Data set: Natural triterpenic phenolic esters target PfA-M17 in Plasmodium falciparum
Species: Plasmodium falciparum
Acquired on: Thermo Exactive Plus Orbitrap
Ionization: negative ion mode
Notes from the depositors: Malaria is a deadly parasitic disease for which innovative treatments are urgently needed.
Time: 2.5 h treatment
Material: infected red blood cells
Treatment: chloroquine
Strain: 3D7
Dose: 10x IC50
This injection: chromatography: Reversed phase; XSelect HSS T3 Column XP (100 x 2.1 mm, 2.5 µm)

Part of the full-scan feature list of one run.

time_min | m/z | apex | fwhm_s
12.10 | 389.264 | 3.3e5 | 6
12.10 | 346.222 | 3.2e5 | 7
12.11 | 387.284 | 7.2e5 | 28
12.11 | 318.227 | 5.4e5 | 7
12.11 | 500.404 | 3.9e5 | 5
12.11 | 272.185 | 3.8e5 | 199
12.11 | 357.274 | 3.7e5 | 106
12.11 | 302.232 | 3.7e5 | 9
12.11 | 356.279 | 3.7e5 | 8
12.11 | 331.259 | 3.2e5 | 9
12.12 | 251.050 | 2.6e6 | 42
12.12 | 279.081 | 1.9e6 | 37
12.12 | 307.112 | 4.4e5 | 38
12.12 | 261.152 | 3.2e5 | 34
12.13 | 213.073 | 4.9e5 | 5
12.13 | 327.036 | 4.4e5 | 20
12.14 | 201.024 | 7.3e5 | 20
12.16 | 245.033 | 2.8e6 | 27
12.16 | 217.002 | 2.0e6 | 24
12.16 | 185.021 | 8.8e5 | 35
12.16 | 355.067 | 4.7e5 | 21
12.16 | 339.089 | 3.4e5 | 20
12.17 | 260.149 | 2.4e6 | 44
12.17 | 229.055 | 1.1e6 | 25
12.17 | 169.050 | 4.0e5 | 10
12.17 | 301.095 | 3.7e5 | 29
12.17 | 213.052 | 3.2e5 | 32
12.18 | 213.073 | 5.7e5 | 22
12.18 | 169.043 | 3.5e5 | 3
12.19 | 257.087 | 7.5e5 | 30
12.19 | 264.152 | 3.1e5 | 46
12.21 | 235.117 | 1.7e6 | 187
12.21 | 273.064 | 1.6e6 | 29
12.22 | 141.055 | 8.1e5 | 31
12.22 | 390.284 | 6.3e5 | 65
12.22 | 246.133 | 4.0e5 | 116
12.30 | 219.142 | 9.6e5 | 43
12.30 | 265.167 | 3.3e5 | 50
12.31 | 263.148 | 2.2e6 | 59
12.31 | 174.112 | 1.0e6 | 171
12.31 | 183.032 | 4.5e5 | 43
12.31 | 183.026 | 4.1e5 | 22
12.31 | 211.058 | 3.9e5 | 26
12.31 | 151.060 | 3.1e5 | 46
12.32 | 247.173 | 8.2e5 | 36
12.34 | 247.117 | 6.9e5 | 54
12.34 | 282.167 | 3.3e5 | 38
12.35 | 234.133 | 2.1e6 | 65
12.35 | 373.305 | 9.7e5 | 36
12.35 | 114.092 | 8.9e5 | 41
12.35 | 181.071 | 6.1e5 | 317
12.35 | 389.300 | 5.3e5 | 54
12.36 | 262.164 | 1.8e6 | 49
12.36 | 169.043 | 4.0e5 | 5
12.36 | 131.071 | 3.7e5 | 27
12.37 | 194.094 | 3.5e5 | 32
12.40 | 214.176 | 3.5e5 | 4
12.41 | 169.044 | 4.1e5 | 24
12.46 | 217.107 | 1.9e6 | 182
12.46 | 173.100 | 6.7e5 | 47
12.47 | 129.055 | 1.2e6 | 31
12.48 | 149.062 | 8.6e5 | 52
12.56 | 317.243 | 1.1e6 | 47
12.56 | 187.108 | 3.5e5 | 42
12.57 | 245.138 | 1.3e6 | 54
12.57 | 213.073 | 4.9e5 | 9
12.57 | 161.081 | 4.2e5 | 27
12.58 | 300.216 | 5.5e5 | 25
12.59 | 229.191 | 2.6e6 | 53
12.61 | 289.212 | 2.8e6 | 89
12.64 | 191.087 | 4.3e5 | 6
12.65 | 230.194 | 3.5e5 | 52
12.67 | 247.128 | 4.7e5 | 41
12.70 | 324.214 | 4.2e5 | 79
12.70 | 242.138 | 3.3e5 | 43
12.71 | 177.076 | 3.2e6 | 8
12.72 | 131.034 | 1.9e6 | 16
12.72 | 273.094 | 5.4e5 | 18
12.74 | 213.073 | 3.9e5 | 13
12.75 | 244.154 | 3.2e6 | 10
12.76 | 296.182 | 1.6e6 | 64
12.77 | 191.088 | 5.7e5 | 9
12.77 | 193.095 | 5.6e5 | 18
12.80 | 177.076 | 3.4e6 | 6
12.82 | 132.029 | 1.1e6 | 5
12.84 | 191.096 | 5.0e5 | 5
12.84 | 186.112 | 4.9e5 | 98
12.85 | 161.045 | 3.5e5 | 11
12.87 | 141.055 | 2.1e6 | 14
12.87 | 223.057 | 3.6e5 | 12
12.94 | 227.175 | 6.2e5 | 84
12.98 | 282.206 | 6.4e5 | 36
13.01 | 403.315 | 3.7e5 | 26
13.02 | 147.065 | 9.4e5 | 18
13.03 | 115.039 | 8.7e5 | 21
13.03 | 115.003 | 1.1e6 | 6
13.05 | 219.086 | 8.9e5 | 5
13.08 | 145.086 | 3.4e6 | 6
13.08 | 290.159 | 8.9e5 | 95
13.09 | 202.107 | 2.9e6 | 22
13.09 | 147.029 | 1.7e6 | 6
13.09 | 262.128 | 1.4e6 | 26
13.09 | 310.198 | 1.4e6 | 24
13.09 | 157.050 | 1.3e6 | 13
13.09 | 402.284 | 5.3e5 | 24
13.09 | 238.084 | 4.3e5 | 21
13.10 | 174.956 | 2.3e6 | 18
13.10 | 324.183 | 3.2e5 | 24
13.14 | 177.076 | 2.5e6 | 6
13.14 | 256.190 | 1.9e6 | 18
13.14 | 145.050 | 1.6e6 | 6
13.14 | 219.086 | 8.8e5 | 3
13.14 | 268.190 | 7.4e5 | 60
13.15 | 174.956 | 2.7e6 | 3
13.15 | 117.055 | 2.3e6 | 18
13.16 | 611.141 | 2.0e6 | 6
13.16 | 305.067 | 1.1e6 | 7
13.16 | 316.211 | 9.2e5 | 12
13.16 | 404.300 | 7.0e5 | 27
13.16 | 633.123 | 4.6e5 | 6
13.16 | 191.034 | 4.3e5 | 7
13.16 | 291.216 | 3.8e5 | 24
13.21 | 289.216 | 4.9e5 | 25
13.23 | 290.213 | 2.6e6 | 24
13.23 | 156.102 | 1.8e6 | 83
13.23 | 154.086 | 1.1e6 | 64
13.23 | 345.238 | 4.9e5 | 38
13.23 | 338.229 | 3.7e5 | 22
13.23 | 228.201 | 3.1e5 | 6
13.24 | 218.138 | 3.7e6 | 6
13.24 | 174.956 | 3.3e6 | 6
13.24 | 387.321 | 6.4e5 | 26
13.24 | 401.300 | 5.1e5 | 25
13.25 | 228.191 | 3.1e5 | 9
13.27 | 280.130 | 8.3e5 | 37
13.27 | 184.097 | 4.0e5 | 55
13.27 | 218.138 | 3.7e6 | 2
13.27 | 304.175 | 2.3e6 | 62
13.27 | 261.071 | 6.5e5 | 5
13.30 | 174.956 | 3.7e6 | 2
13.31 | 286.237 | 4.0e5 | 12
13.31 | 354.059 | 3.6e5 | 6
13.32 | 143.070 | 2.8e6 | 5
13.33 | 332.206 | 1.1e6 | 62
13.33 | 112.985 | 6.3e5 | 10
13.33 | 243.214 | 6.3e5 | 19
13.33 | 341.243 | 5.7e5 | 55
13.35 | 304.228 | 5.4e5 | 20
13.35 | 191.086 | 3.9e5 | 3
13.36 | 192.095 | 3.4e6 | 2
13.36 | 210.149 | 9.5e5 | 29
13.36 | 266.211 | 3.3e5 | 17
13.37 | 314.232 | 5.2e5 | 25
13.38 | 129.019 | 3.3e6 | 5
13.38 | 161.081 | 2.9e6 | 3
13.39 | 161.045 | 6.2e5 | 7
13.41 | 131.071 | 1.5e6 | 24
13.41 | 369.274 | 5.2e5 | 28
13.41 | 225.073 | 3.2e5 | 9
13.42 | 187.097 | 1.4e6 | 7
13.43 | 401.336 | 7.0e5 | 18
13.44 | 145.013 | 1.0e6 | 5
13.46 | 273.094 | 6.5e5 | 9
13.46 | 297.217 | 4.2e5 | 31
13.47 | 193.095 | 1.0e6 | 10
13.47 | 383.190 | 3.4e5 | 7
13.48 | 162.084 | 4.9e5 | 11
13.49 | 191.096 | 1.5e6 | 6
13.49 | 191.097 | 6.0e5 | 3
13.50 | 328.248 | 3.7e5 | 27
13.51 | 272.222 | 6.4e5 | 22
13.51 | 187.060 | 3.1e5 | 20
13.52 | 145.050 | 2.1e6 | 6
13.57 | 302.196 | 1.2e6 | 35
13.57 | 243.122 | 6.7e5 | 10
13.57 | 185.081 | 5.3e5 | 14
13.58 | 289.164 | 2.3e6 | 20
13.58 | 286.164 | 1.0e6 | 15
13.58 | 158.081 | 9.2e5 | 13
13.58 | 219.086 | 8.7e5 | 14
13.58 | 214.144 | 7.3e5 | 22
13.58 | 320.206 | 5.7e5 | 22
13.58 | 144.102 | 3.5e5 | 24
13.59 | 274.165 | 3.6e6 | 39
13.59 | 299.232 | 1.3e6 | 17
13.59 | 288.180 | 1.1e6 | 58
13.59 | 142.086 | 8.4e5 | 22
13.59 | 292.175 | 7.4e5 | 22
13.59 | 317.195 | 6.6e5 | 18
13.59 | 275.149 | 5.2e5 | 96
13.59 | 219.122 | 4.3e5 | 42
13.59 | 394.882 | 3.3e5 | 15
13.61 | 314.196 | 3.3e5 | 18
13.62 | 565.045 | 1.1e6 | 6
13.62 | 175.024 | 4.5e5 | 6
13.63 | 205.034 | 7.2e5 | 7
13.63 | 199.006 | 7.0e5 | 7
13.64 | 240.159 | 1.5e6 | 8
13.64 | 172.133 | 5.4e5 | 10
13.64 | 127.076 | 4.9e5 | 37
